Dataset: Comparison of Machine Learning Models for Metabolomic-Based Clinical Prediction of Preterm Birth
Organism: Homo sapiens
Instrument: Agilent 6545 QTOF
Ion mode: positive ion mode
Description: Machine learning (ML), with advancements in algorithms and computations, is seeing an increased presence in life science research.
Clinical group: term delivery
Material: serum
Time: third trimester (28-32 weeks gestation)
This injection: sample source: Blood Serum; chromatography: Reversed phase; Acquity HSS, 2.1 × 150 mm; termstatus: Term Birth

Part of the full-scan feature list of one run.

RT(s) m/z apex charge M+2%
258 314.217 2.2e3 - -
258 147.031 9.7e2 - -
258 177.052 8.1e2 - -
258 738.421 6.2e2 - -
258 372.220 5.5e2 - -
258 205.084 5.0e2 - -
258 191.068 2.1e3 - -
258 227.089 1.2e3 - -
258 290.165 1.1e3 - -
258 245.135 1.1e3 - -
258 273.130 9.8e2 - -
258 208.095 9.0e2 - -
258 297.190 6.3e2 - -
258 238.180 2.7e3 - -
258 876.487 5.2e2 - -
258 668.362 5.0e2 - -
258 418.230 4.9e2 - -
258 723.403 4.7e2 - -
259 194.115 1.8e3 - -
259 737.419 1.6e3 - -
259 169.086 7.7e2 - -
259 254.175 6.0e2 - -
259 654.371 4.8e2 - -
259 781.444 8.7e2 - -
259 712.388 6.5e2 1 -
259 636.351 5.9e2 - -
259 397.243 5.1e2 - -
259 574.357 4.8e2 - -
259 513.269 4.5e2 - -
259 635.848 4.4e2 - -
259 560.312 4.3e2 - -
259 878.497 2.5e3 1 -
259 432.279 2.4e3 - -
259 267.120 1.3e3 - -
259 552.314 9.0e2 - -
259 224.126 7.9e2 - -
259 441.739 7.0e2 2 -
260 923.526 6.1e2 - -
260 196.050 2.1e3 - -
260 456.249 1.2e3 1 -
260 125.071 8.6e2 - -
260 198.047 6.2e2 - -
261 165.102 1.3e3 - -
261 386.204 1.1e3 1 -
261 275.137 1.0e3 - -
261 419.756 8.0e2 - -
261 251.125 2.5e3 - -
261 176.065 1.8e3 - -
261 400.220 1.0e3 - -
261 214.105 7.8e2 - -
261 430.747 5.4e2 - -
261 209.114 4.3e2 - -
261 862.495 1.2e3 - -
262 91.504 4.3e2 - -
262 247.141 1.2e3 - -
262 139.075 1.7e3 - -
262 114.091 1.4e3 - -
263 583.310 4.4e2 - -
263 248.126 1.5e3 - -
263 217.097 1.1e3 - -
263 506.277 1.0e3 2 -
263 555.312 5.4e2 - -
263 620.340 6.3e2 - -
263 246.023 5.7e2 - -
264 253.105 2.8e3 - -
264 166.122 1.5e3 - -
264 173.108 1.0e3 - -
264 816.460 7.4e2 - -
264 420.258 5.8e2 - -
264 333.150 4.6e2 - -
264 303.141 2.8e3 1 -
264 161.058 8.8e2 - -
264 122.964 7.8e2 - -
264 456.260 6.7e2 - -
264 451.214 6.3e2 - -
264 721.388 5.7e2 - -
264 293.084 5.3e2 - -
264 205.097 4.3e2 - -
264 239.089 2.3e3 1 -
264 101.949 7.7e2 - -
265 497.272 1.8e3 2 -
265 330.227 6.0e2 - -
265 377.177 9.1e2 - -
265 235.070 6.4e2 - -
265 521.256 9.1e2 - -
265 478.309 6.9e2 - -
265 380.254 5.3e2 - -
266 109.101 5.3e2 - -
266 427.754 5.2e2 - -
266 528.289 4.9e2 - -
266 486.783 4.3e2 - -
266 183.101 8.2e2 - -
266 69.070 6.5e2 - -
266 300.180 5.2e2 - -
266 123.080 4.3e2 - -
266 192.099 1.1e3 - -
266 303.166 8.9e2 - -
266 169.120 7.7e2 - -
266 231.090 7.4e2 - -
267 225.073 1.3e3 - -
267 663.381 7.1e2 - -
267 254.108 4.4e2 - -
267 281.135 4.4e2 - -
267 191.068 1.5e3 - -
267 475.290 9.5e2 - -
267 973.563 8.2e2 1 -
267 746.419 7.9e2 1 -
267 253.154 6.2e2 - -
267 823.455 4.5e2 - -
267 242.150 4.3e2 - -
268 258.131 1.2e3 - -
268 193.084 2.0e3 - -
268 476.304 1.7e3 - -
268 222.110 4.9e2 - -
268 204.100 4.6e2 - -
268 331.171 4.4e2 - -
269 989.564 1.5e3 1 -
269 285.130 7.3e2 - -
269 212.119 4.7e2 - -
269 257.099 1.6e3 - -
269 254.175 6.8e2 - -
269 565.189 5.3e2 - -
269 433.280 5.2e2 - -
269 972.558 2.7e3 - -
269 892.512 8.2e2 - -
269 483.286 5.3e2 - -
270 407.224 1.9e3 1 -
270 126.091 6.2e2 - -
270 505.272 5.6e2 - -
270 341.216 1.0e3 - -
270 286.201 8.7e2 - -
270 185.128 8.5e2 - -
270 494.275 4.8e2 - -
270 848.487 1.0e3 1 -
270 240.180 7.9e2 - -
270 475.792 5.6e2 - -
270 289.154 5.0e2 - -
270 190.086 4.8e2 - -
270 927.528 4.7e2 - -
270 774.449 4.3e2 - -
271 874.502 2.2e3 1 21
271 174.128 1.9e3 - -
271 175.075 1.2e3 - -
271 344.194 9.3e2 - -
271 179.068 6.1e2 - -
271 258.242 8.1e2 - -
271 120.081 6.9e2 - -
271 329.156 4.2e2 - -
271 553.810 5.0e2 - -
271 328.232 4.3e2 - -
272 561.811 9.1e2 2 -
272 511.287 8.7e2 - -
272 671.381 5.0e2 - -
272 560.807 4.6e2 - -
272 987.567 4.4e2 - -
272 153.091 4.3e2 - -
272 552.806 1.6e3 2 -
272 541.815 7.2e2 - -
272 476.267 6.1e2 - -
272 101.059 5.7e2 - -
272 731.408 5.6e2 - -
272 568.789 1.0e3 2 -
272 530.824 8.2e2 2 -
272 583.824 5.1e2 2 -
273 985.570 1.4e3 - -
273 568.538 6.9e2 2 -
273 858.486 5.7e2 - -
273 191.029 4.2e2 - -
273 192.100 2.6e3 - -
273 229.105 1.1e3 - -
273 666.381 5.1e2 - -
273 542.315 5.1e2 - -
273 608.340 1.8e3 1 -
273 565.281 1.0e3 1 -
273 639.859 4.2e2 - -
274 170.118 6.9e2 - -
274 166.086 6.8e2 - -
274 695.382 5.9e2 - -
274 504.279 5.0e2 2 -
274 857.487 4.7e2 - -
274 549.808 4.6e2 2 -
274 210.110 1.4e3 - -
274 269.099 9.5e2 - -
274 986.571 8.7e2 - -
274 596.289 7.3e2 3 -
274 386.204 2.8e3 1 -
274 248.126 2.3e3 1 -
274 617.345 1.1e3 2 -
274 294.691 9.5e2 2 -
274 226.144 4.6e2 - -
274 111.080 4.3e2 - -
275 224.128 1.2e3 - -
275 695.035 5.7e2 - -
275 295.115 5.5e2 - -
275 313.664 8.5e2 - -
275 253.141 6.4e2 - -
275 249.110 5.0e2 - -
275 597.850 4.8e2 2 -
275 213.073 5.1e2 - -
276 358.209 1.5e3 1 -
